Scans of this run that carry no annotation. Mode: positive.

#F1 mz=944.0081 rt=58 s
305.249 / 79, 329.211 / 88,
364.852 / 79, 485.117 / 88,
494.406 / 83, 520.169 / 79,
543.207 / 100, 543.773 / 100,
643.591 / 96, 689.009 / 83

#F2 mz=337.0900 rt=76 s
246.159 / 87, 276.715 / 87,
331.245 / 100

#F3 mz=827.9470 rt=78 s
245.889 / 17, 247.933 / 11,
263.906 / 15, 337.900 / 12,
339.885 / 14, 357.901 / 14,
469.910 / 15, 693.945 / 11,
825.965 / 100, 827.955 / 23

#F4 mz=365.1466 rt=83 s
110.990 / 52, 145.027 / 63,
151.094 / 68, 243.099 / 100,
259.161 / 60, 279.148 / 50,
297.164 / 55, 304.149 / 58,
319.151 / 80, 337.159 / 58

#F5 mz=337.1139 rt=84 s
97.968 / 73, 161.027 / 73,
194.913 / 92, 209.112 / 81,
267.151 / 77, 285.275 / 81,
290.765 / 100, 293.182 / 85,
314.137 / 85, 333.173 / 77

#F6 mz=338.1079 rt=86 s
114.089 / 26, 124.966 / 27,
176.076 / 21, 195.983 / 21,
202.014 / 23, 215.063 / 21,
286.283 / 23, 299.059 / 22,
311.072 / 23, 338.107 / 100

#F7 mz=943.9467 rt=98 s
426.003 / 79, 545.964 / 75,
565.955 / 68, 619.373 / 71,
622.197 / 75, 690.163 / 71,
708.117 / 93, 711.614 / 100,
940.962 / 68, 941.031 / 64

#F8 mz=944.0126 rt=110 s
305.239 / 60, 313.214 / 57,
538.689 / 60, 541.919 / 63,
703.389 / 60, 715.666 / 69,
896.795 / 57, 940.944 / 57,
940.986 / 100, 941.457 / 66

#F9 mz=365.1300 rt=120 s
133.084 / 4, 156.070 / 3,
213.221 / 4, 245.125 / 4,
251.186 / 4, 274.197 / 4,
301.151 / 4, 324.237 / 4,
349.048 / 4, 365.135 / 100

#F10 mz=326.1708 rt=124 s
94.068 / 7, 111.122 / 9,
144.955 / 7, 189.940 / 9,
191.073 / 7, 280.163 / 19,
282.183 / 14, 285.170 / 10,
285.276 / 10, 326.170 / 100

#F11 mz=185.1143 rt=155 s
95.047 / 15, 97.970 / 15,
123.041 / 29, 134.013 / 12,
140.046 / 23, 155.071 / 23,
159.969 / 14, 170.054 / 12,
183.072 / 16, 185.113 / 100

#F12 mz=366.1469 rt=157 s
182.979 / 100, 183.100 / 84,
184.950 / 84, 185.116 / 88,
211.092 / 92, 243.089 / 96,
270.038 / 84, 278.109 / 100,
285.076 / 92, 319.165 / 88

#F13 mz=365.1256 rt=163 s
89.057 / 68, 121.034 / 57,
123.044 / 59, 217.097 / 57,
231.113 / 62, 233.188 / 57,
283.139 / 68, 297.171 / 100,
311.184 / 70, 345.159 / 59

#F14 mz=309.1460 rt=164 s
133.028 / 11, 142.054 / 10,
148.060 / 9, 199.172 / 11,
216.749 / 10, 258.096 / 13,
291.132 / 23, 292.135 / 20,
307.152 / 23, 309.142 / 100

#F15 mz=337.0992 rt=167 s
131.088 / 7, 135.054 / 8,
151.094 / 7, 167.073 / 9,
170.202 / 7, 193.085 / 8,
238.056 / 7, 318.090 / 9,
335.182 / 13, 337.103 / 100

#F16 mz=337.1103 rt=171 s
117.004 / 80, 127.150 / 73,
146.092 / 70, 166.093 / 100,
169.073 / 70, 173.062 / 70,
178.987 / 80, 181.041 / 70,
222.107 / 80, 294.158 / 73

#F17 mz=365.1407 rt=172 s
137.057 / 6, 243.097 / 8,
307.142 / 6, 319.130 / 6,
321.115 / 6, 327.154 / 6,
340.156 / 6, 340.189 / 6,
341.184 / 6, 365.137 / 100

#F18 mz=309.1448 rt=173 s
121.041 / 5, 135.081 / 5,
139.067 / 6, 237.091 / 6,
272.885 / 6, 275.100 / 6,
275.202 / 5, 291.136 / 18,
307.152 / 15, 309.143 / 100

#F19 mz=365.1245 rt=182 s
108.048 / 83, 165.076 / 83,
263.093 / 97, 271.114 / 79,
299.193 / 76, 307.153 / 86,
316.100 / 83, 327.136 / 86,
349.165 / 83, 363.016 / 100

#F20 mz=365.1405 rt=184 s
102.068 / 73, 123.961 / 73,
137.097 / 94, 181.052 / 73,
181.087 / 70, 243.094 / 100,
251.129 / 70, 324.172 / 73,
325.028 / 76, 363.220 / 70

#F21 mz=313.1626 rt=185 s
105.031 / 16, 149.059 / 50,
150.061 / 13, 173.159 / 6,
185.020 / 6, 260.116 / 6,
279.142 / 9, 293.133 / 8,
295.053 / 7, 313.162 / 100

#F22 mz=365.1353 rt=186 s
141.025 / 5, 169.086 / 7,
223.002 / 7, 247.143 / 6,
251.119 / 8, 252.129 / 6,
327.228 / 8, 341.180 / 8,
363.177 / 7, 365.134 / 100

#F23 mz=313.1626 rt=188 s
107.048 / 5, 142.080 / 5,
149.060 / 37, 150.061 / 6,
196.056 / 5, 257.155 / 8,
263.911 / 5, 271.257 / 8,
279.135 / 5, 313.162 / 100

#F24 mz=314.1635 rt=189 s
87.019 / 14, 104.962 / 17,
105.033 / 54, 107.048 / 34,
149.060 / 100, 170.195 / 16,
297.149 / 22, 308.175 / 15,
312.048 / 15, 314.166 / 42

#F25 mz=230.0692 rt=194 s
105.033 / 28, 149.059 / 100,
150.064 / 32, 200.091 / 9,
203.149 / 8, 207.142 / 11,
209.069 / 9, 211.094 / 34,
212.100 / 8, 221.091 / 9

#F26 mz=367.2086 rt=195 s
129.058 / 6, 138.067 / 7,
165.130 / 9, 219.106 / 7,
236.033 / 8, 339.200 / 9,
349.197 / 7, 365.135 / 100,
365.192 / 13, 367.206 / 19

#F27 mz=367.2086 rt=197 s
135.079 / 7, 208.142 / 8,
216.067 / 8, 221.085 / 7,
236.094 / 8, 252.117 / 9,
301.143 / 8, 309.167 / 12,
365.136 / 100, 365.192 / 9

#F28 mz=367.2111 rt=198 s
138.980 / 6, 203.146 / 6,
243.100 / 6, 251.124 / 9,
309.164 / 10, 310.167 / 9,
325.053 / 6, 365.134 / 100,
365.191 / 11, 367.208 / 24

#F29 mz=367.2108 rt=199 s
181.079 / 6, 207.105 / 6,
231.900 / 6, 251.126 / 11,
309.172 / 10, 357.198 / 7,
365.134 / 100, 365.190 / 10,
365.232 / 6, 367.205 / 15

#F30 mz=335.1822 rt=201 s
105.033 / 17, 106.073 / 16,
123.042 / 16, 125.097 / 15,
139.053 / 16, 149.060 / 16,
150.062 / 25, 199.038 / 15,
328.057 / 16, 335.187 / 100

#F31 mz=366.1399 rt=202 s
97.100 / 37, 137.062 / 27,
143.105 / 28, 144.046 / 28,
169.125 / 31, 171.101 / 27,
181.084 / 27, 243.049 / 28,
281.168 / 35, 366.136 / 100

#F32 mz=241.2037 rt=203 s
124.127 / 7, 125.095 / 8,
133.083 / 8, 163.074 / 11,
167.142 / 7, 170.057 / 8,
222.062 / 8, 225.145 / 7,
239.091 / 9, 241.203 / 100

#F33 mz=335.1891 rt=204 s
98.975 / 54, 103.051 / 61,
115.055 / 76, 137.062 / 56,
149.058 / 100, 176.073 / 66,
222.073 / 54, 289.160 / 54,
318.154 / 54, 333.177 / 63

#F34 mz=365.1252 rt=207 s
95.048 / 53, 123.049 / 55,
145.101 / 53, 200.125 / 51,
219.038 / 55, 220.064 / 53,
243.101 / 100, 307.167 / 55,
351.291 / 60, 362.221 / 51

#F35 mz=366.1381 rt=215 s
130.958 / 15, 157.102 / 16,
195.102 / 16, 209.121 / 14,
263.026 / 15, 263.152 / 15,
317.214 / 19, 343.089 / 14,
363.218 / 16, 366.141 / 100

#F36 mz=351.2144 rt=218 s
125.095 / 10, 151.096 / 26,
195.107 / 11, 208.073 / 11,
262.130 / 11, 267.043 / 11,
305.176 / 13, 347.267 / 11,
349.195 / 41, 351.214 / 100

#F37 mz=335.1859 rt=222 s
98.959 / 15, 106.035 / 16,
130.063 / 24, 149.059 / 35,
150.063 / 24, 239.144 / 17,
265.807 / 17, 281.055 / 18,
290.187 / 15, 335.183 / 100

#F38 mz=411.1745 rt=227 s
163.115 / 8, 167.037 / 8,
183.019 / 7, 215.066 / 7,
217.085 / 100, 218.087 / 14,
229.155 / 7, 246.141 / 7,
269.033 / 14, 370.177 / 8

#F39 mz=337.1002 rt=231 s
105.032 / 12, 144.101 / 6,
155.107 / 5, 161.987 / 6,
195.936 / 6, 243.108 / 7,
257.984 / 6, 295.026 / 6,
295.066 / 7, 337.105 / 100

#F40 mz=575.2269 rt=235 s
153.002 / 7, 261.109 / 40,
264.124 / 7, 265.139 / 9,
283.116 / 7, 337.103 / 100,
338.106 / 15, 339.113 / 9,
472.089 / 7, 479.166 / 7

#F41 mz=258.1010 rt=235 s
105.033 / 38, 115.965 / 6,
123.038 / 7, 123.088 / 6,
163.076 / 100, 164.075 / 14,
217.085 / 7, 239.127 / 20,
240.131 / 11, 258.101 / 14

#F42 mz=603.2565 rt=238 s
163.072 / 8, 179.001 / 8,
203.954 / 9, 261.107 / 25,
262.120 / 13, 364.189 / 8,
365.136 / 100, 366.140 / 22,
483.152 / 10, 554.120 / 8

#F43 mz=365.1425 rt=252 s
109.032 / 47, 113.095 / 62,
179.068 / 53, 195.177 / 62,
231.140 / 50, 243.065 / 50,
245.121 / 47, 313.095 / 57,
346.156 / 50, 363.172 / 100

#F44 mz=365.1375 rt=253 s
152.950 / 8, 164.082 / 8,
184.075 / 7, 223.115 / 8,
227.176 / 8, 243.093 / 8,
324.140 / 9, 349.215 / 9,
363.212 / 11, 365.133 / 100

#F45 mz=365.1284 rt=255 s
123.042 / 81, 149.026 / 77,
165.125 / 81, 222.023 / 92,
238.182 / 96, 246.115 / 100,
251.889 / 77, 267.190 / 85,
297.167 / 96, 305.256 / 85

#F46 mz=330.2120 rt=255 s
105.033 / 13, 124.085 / 9,
138.105 / 10, 149.060 / 100,
199.043 / 9, 229.188 / 9,
255.165 / 10, 296.259 / 10,
313.260 / 9, 330.216 / 12

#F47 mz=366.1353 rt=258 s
131.088 / 20, 155.107 / 24,
199.964 / 21, 241.072 / 21,
243.104 / 24, 251.121 / 26,
331.191 / 21, 349.200 / 23,
352.926 / 20, 366.139 / 100

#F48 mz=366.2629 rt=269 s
97.030 / 48, 158.079 / 46,
193.085 / 52, 195.121 / 44,
207.141 / 52, 293.174 / 46,
332.067 / 42, 348.249 / 100,
358.167 / 42, 366.264 / 67

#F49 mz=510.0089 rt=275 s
201.113 / 77, 273.171 / 75,
295.148 / 29, 401.223 / 74,
402.223 / 35, 473.277 / 100,
474.272 / 54, 491.286 / 74,
492.283 / 46, 507.295 / 33

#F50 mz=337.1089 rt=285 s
103.059 / 63, 107.087 / 100,
119.082 / 54, 140.016 / 63,
167.103 / 59, 269.137 / 63,
313.095 / 61, 320.132 / 59,
330.178 / 66, 335.211 / 76

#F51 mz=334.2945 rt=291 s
103.057 / 17, 105.035 / 23,
149.060 / 62, 156.122 / 21,
177.098 / 15, 250.115 / 18,
257.155 / 15, 316.284 / 26,
332.315 / 70, 334.293 / 100

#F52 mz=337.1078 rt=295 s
105.033 / 6, 171.101 / 6,
171.976 / 7, 175.143 / 6,
215.188 / 6, 245.109 / 6,
261.140 / 6, 315.326 / 6,
335.185 / 7, 337.103 / 100

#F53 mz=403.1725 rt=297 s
101.060 / 6, 105.037 / 6,
108.085 / 6, 285.130 / 6,
287.097 / 5, 315.700 / 5,
365.118 / 6, 395.952 / 5,
401.219 / 7, 403.173 / 100

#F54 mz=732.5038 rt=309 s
270.282 / 5, 282.277 / 7,
300.291 / 4, 316.320 / 15,
318.300 / 100, 319.305 / 37,
320.309 / 7, 327.154 / 5,
415.211 / 4, 437.188 / 10

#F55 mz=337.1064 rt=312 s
151.148 / 6, 152.101 / 5,
183.097 / 6, 232.945 / 6,
241.100 / 5, 294.251 / 5,
311.198 / 10, 313.172 / 5,
335.215 / 31, 337.105 / 100

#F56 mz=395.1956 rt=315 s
101.060 / 6, 105.035 / 32,
123.041 / 8, 177.091 / 100,
178.092 / 10, 195.100 / 6,
201.114 / 14, 273.167 / 12,
373.690 / 6, 377.193 / 12

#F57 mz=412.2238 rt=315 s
105.034 / 9, 119.085 / 23,
177.091 / 100, 178.094 / 10,
183.101 / 9, 201.114 / 19,
273.172 / 15, 274.176 / 9,
377.196 / 18, 391.077 / 8

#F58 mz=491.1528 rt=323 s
105.035 / 23, 149.058 / 16,
249.044 / 7, 267.053 / 8,
334.095 / 100, 335.095 / 13,
345.077 / 5, 371.075 / 8,
475.107 / 19, 476.106 / 9

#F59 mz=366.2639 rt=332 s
107.087 / 30, 173.136 / 36,
177.091 / 48, 243.158 / 30,
250.147 / 27, 267.158 / 33,
268.159 / 29, 341.129 / 54,
355.006 / 37, 366.263 / 100

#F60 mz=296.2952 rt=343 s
125.056 / 5, 163.031 / 6,
221.121 / 5, 247.215 / 5,
251.202 / 5, 253.146 / 5,
277.217 / 5, 279.152 / 5,
283.049 / 6, 296.293 / 100

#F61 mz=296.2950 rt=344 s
171.098 / 7, 179.139 / 7,
235.788 / 7, 238.216 / 8,
239.230 / 11, 241.279 / 9,
256.221 / 8, 257.248 / 10,
277.216 / 12, 296.295 / 100

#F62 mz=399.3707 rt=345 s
117.071 / 4, 239.230 / 4,
293.177 / 4, 295.090 / 4,
296.294 / 100, 297.298 / 29,
298.299 / 4, 313.225 / 4,
351.169 / 4, 365.239 / 4

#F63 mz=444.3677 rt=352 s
125.097 / 8, 226.122 / 8,
247.249 / 10, 276.206 / 8,
339.130 / 8, 358.167 / 10,
367.298 / 8, 371.138 / 8,
374.220 / 11, 444.367 / 100

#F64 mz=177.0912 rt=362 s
105.033 / 66, 106.035 / 5,
123.045 / 10, 124.054 / 5,
149.007 / 5, 175.114 / 5,
177.093 / 100

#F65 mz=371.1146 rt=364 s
105.033 / 75, 106.037 / 6,
151.004 / 6, 163.075 / 100,
164.079 / 15, 234.998 / 8,
293.025 / 6, 369.115 / 8,
369.362 / 9, 371.118 / 74

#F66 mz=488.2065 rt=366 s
105.034 / 23, 163.075 / 17,
177.093 / 8, 257.064 / 14,
275.078 / 12, 317.132 / 100,
318.134 / 19, 338.045 / 29,
457.175 / 27, 458.177 / 11

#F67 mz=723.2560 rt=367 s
105.032 / 3, 343.247 / 2,
365.135 / 4, 380.761 / 3,
381.109 / 100, 382.114 / 28,
383.109 / 11, 384.099 / 2,
529.777 / 2, 543.035 / 2

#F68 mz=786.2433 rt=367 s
105.033 / 22, 160.991 / 14,
163.076 / 19, 179.001 / 12,
197.013 / 17, 444.095 / 88,
445.092 / 16, 446.089 / 12,
462.106 / 100, 463.108 / 19

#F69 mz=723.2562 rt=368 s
298.217 / 14, 365.134 / 25,
366.140 / 12, 379.203 / 12,
381.108 / 100, 381.285 / 11,
382.114 / 34, 383.105 / 14,
385.194 / 21, 514.236 / 11

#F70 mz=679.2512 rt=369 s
287.190 / 10, 331.212 / 7,
337.103 / 51, 338.108 / 13,
365.134 / 100, 366.136 / 34,
596.348 / 9, 598.388 / 7,
599.395 / 9, 601.310 / 8

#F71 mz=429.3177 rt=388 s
95.087 / 5, 144.098 / 7,
183.070 / 6, 240.153 / 6,
311.285 / 11, 357.247 / 5,
369.300 / 22, 370.302 / 6,
375.279 / 5, 429.320 / 100

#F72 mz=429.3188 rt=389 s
109.100 / 3, 214.122 / 2,
215.205 / 3, 324.327 / 3,
325.318 / 3, 346.101 / 2,
369.299 / 8, 370.299 / 3,
427.658 / 2, 429.318 / 100

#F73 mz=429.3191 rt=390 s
163.072 / 2, 179.180 / 2,
197.185 / 3, 303.186 / 2,
322.734 / 2, 369.299 / 3,
393.359 / 2, 394.365 / 2,
427.348 / 2, 429.317 / 100

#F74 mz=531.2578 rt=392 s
142.937 / 4, 177.112 / 4,
276.228 / 4, 283.161 / 7,
427.294 / 4, 451.363 / 15,
452.371 / 7, 491.338 / 4,
529.347 / 4, 531.256 / 100

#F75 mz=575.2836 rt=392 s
142.938 / 9, 149.058 / 3,
163.072 / 3, 239.087 / 4,
243.121 / 3, 455.334 / 6,
471.326 / 3, 472.328 / 3,
495.319 / 4, 575.283 / 100

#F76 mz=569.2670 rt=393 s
189.043 / 20, 221.136 / 14,
225.150 / 17, 233.069 / 28,
287.186 / 15, 331.215 / 18,
371.232 / 19, 489.319 / 48,
553.432 / 37, 569.265 / 100

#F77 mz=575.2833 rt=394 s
133.088 / 3, 142.937 / 7,
163.075 / 6, 337.104 / 3,
379.171 / 4, 427.300 / 4,
455.326 / 7, 471.337 / 6,
495.384 / 8, 575.282 / 100

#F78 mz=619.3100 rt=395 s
142.939 / 3, 222.076 / 2,
239.086 / 4, 243.120 / 3,
265.097 / 2, 499.360 / 10,
500.358 / 5, 515.356 / 2,
516.349 / 2, 619.310 / 100

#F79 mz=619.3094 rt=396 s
177.112 / 2, 239.086 / 4,
265.102 / 2, 319.222 / 2,
499.360 / 11, 500.371 / 2,
515.356 / 3, 539.413 / 2,
599.475 / 2, 619.309 / 100

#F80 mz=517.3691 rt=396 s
113.135 / 10, 133.083 / 24,
188.106 / 8, 221.138 / 8,
243.149 / 13, 262.089 / 8,
276.153 / 12, 406.747 / 12,
514.365 / 11, 517.368 / 100

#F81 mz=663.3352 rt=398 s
239.085 / 12, 365.128 / 8,
543.392 / 29, 544.388 / 17,
561.397 / 11, 563.400 / 10,
583.438 / 16, 584.444 / 8,
660.511 / 10, 663.336 / 100

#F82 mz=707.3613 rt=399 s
287.146 / 5, 365.137 / 8,
587.415 / 29, 588.417 / 12,
605.427 / 7, 606.430 / 5,
627.460 / 9, 628.478 / 8,
704.537 / 5, 707.362 / 100

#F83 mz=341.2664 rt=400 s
105.035 / 10, 137.095 / 6,
151.075 / 5, 163.073 / 17,
205.123 / 8, 233.219 / 5,
235.123 / 5, 241.190 / 6,
302.141 / 5, 341.266 / 100

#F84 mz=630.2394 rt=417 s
105.033 / 12, 147.117 / 11,
261.108 / 16, 264.224 / 11,
327.211 / 11, 334.390 / 14,
341.249 / 13, 395.357 / 15,
443.358 / 15, 630.239 / 100

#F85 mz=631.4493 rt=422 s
261.108 / 45, 262.116 / 14,
323.258 / 10, 337.105 / 16,
409.123 / 34, 410.130 / 17,
507.203 / 17, 508.206 / 9,
628.466 / 13, 629.235 / 100

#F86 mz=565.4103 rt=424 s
102.064 / 7, 133.084 / 7,
354.182 / 7, 365.129 / 9,
487.356 / 18, 556.891 / 19,
557.396 / 16, 559.378 / 8,
563.361 / 7, 565.409 / 100

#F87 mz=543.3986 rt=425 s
117.090 / 6, 133.086 / 6,
428.246 / 7, 507.523 / 6,
534.883 / 29, 535.386 / 23,
537.867 / 18, 540.411 / 8,
541.893 / 6, 543.393 / 100

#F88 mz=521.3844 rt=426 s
133.086 / 11, 177.110 / 11,
356.756 / 10, 512.869 / 60,
513.370 / 48, 513.865 / 11,
515.348 / 27, 516.355 / 13,
519.357 / 9, 521.385 / 100

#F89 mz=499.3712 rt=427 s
237.222 / 15, 255.231 / 10,
296.194 / 11, 375.267 / 11,
490.858 / 51, 491.363 / 21,
493.337 / 13, 493.840 / 10,
497.360 / 31, 499.372 / 100

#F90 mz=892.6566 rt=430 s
144.106 / 6, 251.160 / 6,
427.209 / 10, 428.207 / 8,
466.321 / 7, 573.357 / 7,
655.051 / 7, 677.330 / 6,
875.601 / 9, 892.656 / 100

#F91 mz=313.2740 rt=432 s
105.032 / 9, 118.079 / 7,
135.044 / 15, 149.058 / 15,
161.097 / 14, 203.100 / 5,
257.247 / 11, 258.250 / 5,
311.163 / 31, 313.273 / 100

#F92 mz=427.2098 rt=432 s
109.100 / 11, 124.087 / 5,
141.092 / 6, 149.128 / 4,
150.133 / 5, 161.097 / 6,
189.165 / 7, 411.359 / 4,
425.295 / 5, 427.208 / 100

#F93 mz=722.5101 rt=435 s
95.050 / 11, 188.114 / 10,
207.878 / 10, 283.261 / 10,
365.142 / 12, 423.765 / 11,
530.478 / 10, 706.313 / 10,
718.552 / 17, 722.506 / 100

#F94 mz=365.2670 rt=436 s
133.080 / 5, 164.084 / 5,
208.187 / 5, 243.091 / 7,
317.199 / 5, 340.189 / 5,
358.228 / 5, 359.154 / 5,
363.287 / 9, 365.264 / 100

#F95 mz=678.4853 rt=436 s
279.231 / 15, 321.238 / 18,
337.103 / 31, 354.257 / 14,
363.114 / 14, 365.138 / 34,
365.275 / 21, 379.283 / 16,
676.471 / 16, 678.487 / 100

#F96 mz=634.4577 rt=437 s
224.058 / 13, 287.285 / 11,
311.157 / 15, 369.145 / 11,
550.363 / 28, 551.367 / 21,
553.389 / 15, 632.425 / 11,
632.434 / 14, 634.459 / 100

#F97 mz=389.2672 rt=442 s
107.070 / 5, 125.137 / 7,
133.082 / 11, 195.124 / 16,
252.053 / 6, 342.194 / 5,
366.704 / 6, 372.184 / 6,
387.239 / 6, 389.267 / 100

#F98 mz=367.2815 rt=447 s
95.046 / 4, 135.120 / 4,
145.955 / 4, 154.966 / 4,
158.050 / 4, 227.061 / 4,
325.167 / 6, 340.215 / 4,
365.136 / 100, 367.278 / 26

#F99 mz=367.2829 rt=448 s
123.082 / 3, 141.092 / 4,
151.093 / 4, 202.996 / 3,
243.100 / 3, 319.195 / 3,
327.163 / 4, 343.177 / 4,
365.135 / 68, 367.281 / 100

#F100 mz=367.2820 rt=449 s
105.033 / 4, 133.101 / 4,
213.035 / 4, 319.193 / 5,
325.152 / 4, 325.196 / 4,
345.168 / 6, 365.137 / 100,
365.334 / 4, 367.282 / 32

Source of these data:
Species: Homo sapiens
Mass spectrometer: maXis
Material: skin swab
Study: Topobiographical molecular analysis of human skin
